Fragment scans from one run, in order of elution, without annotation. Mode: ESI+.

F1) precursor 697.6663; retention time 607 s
[
(233.1807 6)
(255.1462 6)
(307.1275 6)
(311.2485 6)
(318.1627 6)
(339.3531 11)
(358.7984 6)
(360.3245 100)
(361.3294 41)
(362.3304 7)
(363.3313 5)
(564.3975 6)
(627.8307 6)
(695.8758 6)
]

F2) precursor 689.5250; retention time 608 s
[
(158.9624 7)
(227.1422 8)
(330.2312 8)
(399.2744 8)
(434.3854 8)
(438.2682 8)
(468.2759 9)
(578.9630 7)
(656.8215 7)
(685.4473 8)
(686.4466 10)
(687.4426 9)
(687.4986 9)
(689.5182 100)
]

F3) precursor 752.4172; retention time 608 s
[
(226.9520 9)
(413.2662 75)
(414.2685 24)
(522.6046 8)
(653.3049 8)
(693.2780 7)
(693.3422 9)
(695.3452 8)
(709.3813 100)
(710.3845 55)
(711.3743 51)
(712.3772 33)
(713.3995 10)
(749.4980 9)
]

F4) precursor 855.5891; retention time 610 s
[
(158.9609 6)
(163.1561 6)
(226.9510 15)
(254.1875 6)
(430.9165 6)
(466.5359 36)
(467.5372 6)
(516.5115 9)
(522.5696 7)
(816.8228 6)
(852.5776 8)
(852.6318 12)
(853.5541 9)
(855.5845 100)
]

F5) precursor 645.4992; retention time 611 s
[
(161.1187 5)
(226.9477 9)
(233.1386 6)
(273.1675 6)
(280.6921 6)
(305.1397 6)
(307.1560 6)
(312.3275 14)
(334.3039 7)
(606.2534 7)
(641.7261 5)
(642.4149 6)
(642.9150 8)
(645.4938 100)
]

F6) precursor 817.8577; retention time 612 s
[
(121.1046 10)
(158.9642 9)
(226.9537 10)
(288.9173 10)
(360.3303 17)
(371.1709 9)
(383.3238 9)
(413.2635 22)
(427.2764 12)
(480.5130 100)
(481.2953 24)
(481.5182 65)
(482.5259 22)
(633.9304 9)
]

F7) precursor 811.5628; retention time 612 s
[
(129.0769 9)
(186.1282 10)
(233.1447 9)
(239.1666 9)
(242.9332 9)
(251.1473 8)
(340.8952 10)
(473.3136 10)
(502.5877 9)
(758.5851 9)
(794.9137 9)
(808.5791 11)
(809.4946 9)
(811.5530 100)
]

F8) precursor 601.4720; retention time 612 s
[
(193.1108 6)
(226.9378 7)
(226.9575 7)
(250.0383 8)
(263.1271 10)
(265.1032 7)
(328.2132 8)
(387.2576 6)
(456.9675 6)
(506.7456 6)
(598.4091 9)
(599.4004 9)
(599.4514 6)
(601.4662 100)
]

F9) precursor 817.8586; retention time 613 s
[
(74.9968 13)
(165.0658 12)
(165.0990 12)
(343.1515 14)
(360.3286 18)
(413.2629 13)
(427.2737 12)
(480.5133 100)
(481.5163 86)
(482.5180 16)
(619.4225 13)
(813.5524 14)
(814.5640 16)
(815.4980 13)
]

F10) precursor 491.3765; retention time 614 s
[
(113.0984 26)
(226.9519 23)
(242.2481 30)
(242.3008 23)
(247.1921 23)
(271.8074 25)
(279.2434 25)
(300.0851 24)
(378.0775 25)
(413.2606 37)
(425.7437 24)
(488.8388 26)
(489.3581 78)
(491.3717 100)
]

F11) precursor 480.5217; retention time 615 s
[
(147.0844 4)
(170.0035 5)
(228.2340 8)
(230.9438 5)
(256.2664 11)
(257.2637 9)
(284.2948 6)
(311.9392 4)
(331.0716 4)
(360.3152 5)
(398.7506 4)
(413.2723 11)
(463.3931 4)
(480.5162 100)
]

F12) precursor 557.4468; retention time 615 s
[
(111.0463 52)
(172.8704 69)
(216.9241 49)
(271.1386 62)
(279.9225 59)
(280.0995 51)
(284.3049 52)
(420.7203 49)
(517.2520 51)
(532.0167 64)
(554.3787 59)
(554.6822 52)
(555.3507 100)
(555.3823 83)
]

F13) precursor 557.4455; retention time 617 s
[
(158.9635 5)
(217.1234 5)
(226.9513 5)
(284.2847 8)
(360.3239 6)
(384.8528 5)
(419.0359 5)
(445.5404 6)
(491.6808 5)
(492.4445 5)
(534.2775 5)
(554.3688 9)
(555.3831 11)
(557.4395 100)
]

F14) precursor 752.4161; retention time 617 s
[
(301.1449 11)
(413.2690 55)
(414.2682 9)
(415.2800 10)
(494.5269 6)
(693.3682 8)
(695.3563 6)
(709.3800 100)
(710.3868 27)
(710.4607 7)
(711.3812 48)
(712.3883 26)
(713.4000 6)
(749.5177 9)
]

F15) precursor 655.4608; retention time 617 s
[
(212.0594 10)
(216.1274 10)
(223.1382 10)
(263.1219 12)
(278.1472 11)
(403.1820 10)
(412.2640 11)
(430.9214 16)
(571.4894 10)
(589.3445 10)
(600.8849 11)
(620.4071 11)
(652.4712 13)
(655.4518 100)
]

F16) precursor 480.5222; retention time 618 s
[
(97.0172 23)
(104.0951 23)
(116.1132 21)
(121.1069 24)
(228.2397 27)
(229.2338 23)
(242.2963 42)
(256.2649 100)
(257.2713 24)
(312.3389 30)
(358.1737 30)
(413.2725 27)
(477.0040 22)
(478.3622 25)
]

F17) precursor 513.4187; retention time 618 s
[
(142.9407 7)
(160.0796 6)
(226.9535 12)
(243.8648 7)
(413.2740 14)
(470.3077 7)
(472.7321 6)
(482.3042 6)
(494.1022 6)
(510.5806 7)
(510.8491 13)
(511.3056 10)
(511.3453 18)
(513.4115 100)
]

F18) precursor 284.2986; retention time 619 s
[
(117.9607 5)
(134.8774 7)
(162.0120 6)
(210.8731 5)
(227.7554 5)
(230.8746 5)
(240.2332 5)
(243.9025 6)
(251.1289 5)
(253.1958 6)
(266.2846 9)
(266.3138 6)
(281.2297 5)
(284.2959 100)
]

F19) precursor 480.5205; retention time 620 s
[
(108.9570 5)
(111.0821 4)
(145.0449 4)
(206.1029 4)
(228.2242 8)
(256.2654 20)
(276.9275 4)
(284.2921 12)
(319.9343 5)
(423.3249 8)
(437.0084 4)
(453.3890 5)
(463.4452 4)
(480.5157 100)
]

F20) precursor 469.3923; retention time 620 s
[
(137.0309 6)
(360.3262 6)
(370.7424 6)
(403.4945 9)
(404.9189 5)
(427.3002 6)
(452.3556 5)
(466.2944 6)
(466.3316 6)
(466.5352 49)
(467.2901 6)
(467.3221 10)
(467.5394 31)
(469.3879 100)
]

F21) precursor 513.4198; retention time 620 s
[
(161.9410 9)
(189.1410 8)
(226.9529 17)
(311.9397 7)
(413.2722 8)
(447.7704 8)
(454.8947 8)
(460.9849 8)
(488.1575 10)
(495.3734 10)
(510.4271 9)
(511.3187 16)
(511.3629 12)
(513.4158 100)
]

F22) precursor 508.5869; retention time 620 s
[
(123.0090 11)
(133.1035 10)
(230.1887 10)
(248.1354 10)
(321.2421 11)
(337.0339 10)
(361.8333 10)
(378.9573 11)
(441.3124 12)
(453.4017 12)
(471.3708 21)
(491.4365 10)
(505.3633 17)
(508.5795 100)
]

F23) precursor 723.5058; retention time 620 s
[
(100.0737 13)
(226.9451 19)
(251.1762 10)
(273.1089 10)
(335.2241 13)
(401.7773 12)
(413.2650 15)
(424.3086 11)
(570.4014 11)
(627.3594 12)
(686.4456 11)
(720.5040 14)
(721.4761 12)
(723.5070 100)
]

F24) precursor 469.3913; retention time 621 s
[
(116.0576 6)
(156.1458 7)
(209.1195 6)
(329.7117 7)
(387.3953 7)
(431.3806 6)
(432.3857 6)
(447.2733 7)
(466.3171 8)
(466.5356 46)
(466.8100 7)
(467.3285 8)
(467.5380 30)
(469.3864 100)
]

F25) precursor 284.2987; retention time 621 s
[
(60.0538 6)
(64.9879 5)
(80.0571 6)
(87.9889 6)
(121.8440 7)
(123.1171 5)
(125.1237 6)
(171.0645 5)
(177.0006 4)
(195.0019 8)
(243.1352 6)
(243.8797 5)
(244.8886 6)
(284.2956 100)
]

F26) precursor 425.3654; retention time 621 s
[
(120.9800 3)
(157.0998 3)
(174.0159 4)
(197.1226 4)
(244.7392 3)
(255.8532 3)
(287.3434 4)
(342.7945 3)
(382.2457 4)
(407.3934 4)
(409.0541 4)
(409.1830 3)
(423.3660 4)
(425.3616 100)
]

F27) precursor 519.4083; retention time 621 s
[
(162.1183 9)
(210.1107 10)
(270.3189 36)
(303.9940 9)
(381.2852 9)
(431.3517 9)
(480.9812 8)
(488.8347 8)
(508.4413 8)
(516.5223 9)
(517.3553 10)
(517.4494 12)
(517.5203 17)
(519.4030 100)
]

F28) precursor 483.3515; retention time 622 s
[
(201.0544 7)
(212.2368 6)
(228.2340 10)
(256.2659 18)
(423.3280 48)
(424.3208 15)
(424.4855 7)
(441.3466 6)
(465.6936 6)
(480.3276 7)
(480.5163 81)
(481.5177 70)
(481.5518 20)
(483.3456 100)
]

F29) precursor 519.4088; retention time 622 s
[
(182.1580 51)
(205.0873 38)
(236.1637 37)
(238.2603 33)
(247.2462 40)
(270.3138 100)
(297.1628 36)
(320.8681 45)
(386.8596 36)
(395.7291 40)
(432.8750 34)
(506.1741 36)
(516.3653 60)
(516.5067 92)
]

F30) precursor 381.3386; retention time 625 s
[
(107.0931 74)
(107.9620 66)
(124.9678 74)
(158.9585 60)
(159.0840 66)
(184.8868 81)
(201.1695 76)
(242.1646 76)
(268.8429 67)
(312.9488 84)
(366.3442 100)
(376.9177 78)
]

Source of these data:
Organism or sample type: Cyanobacteria
Acquired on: maXis
Study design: A collection of cyanobacterial samples (plate 31) analysed by LC-MS/MS on a maXis instrument for GNPS molecular networking. Runs are fractions or extracts of different cyanobacterial strains, with no designed comparison between conditions.
Sample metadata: method: maXis instrument
Dataset: Cyanobacterial collection Plate31
Accession: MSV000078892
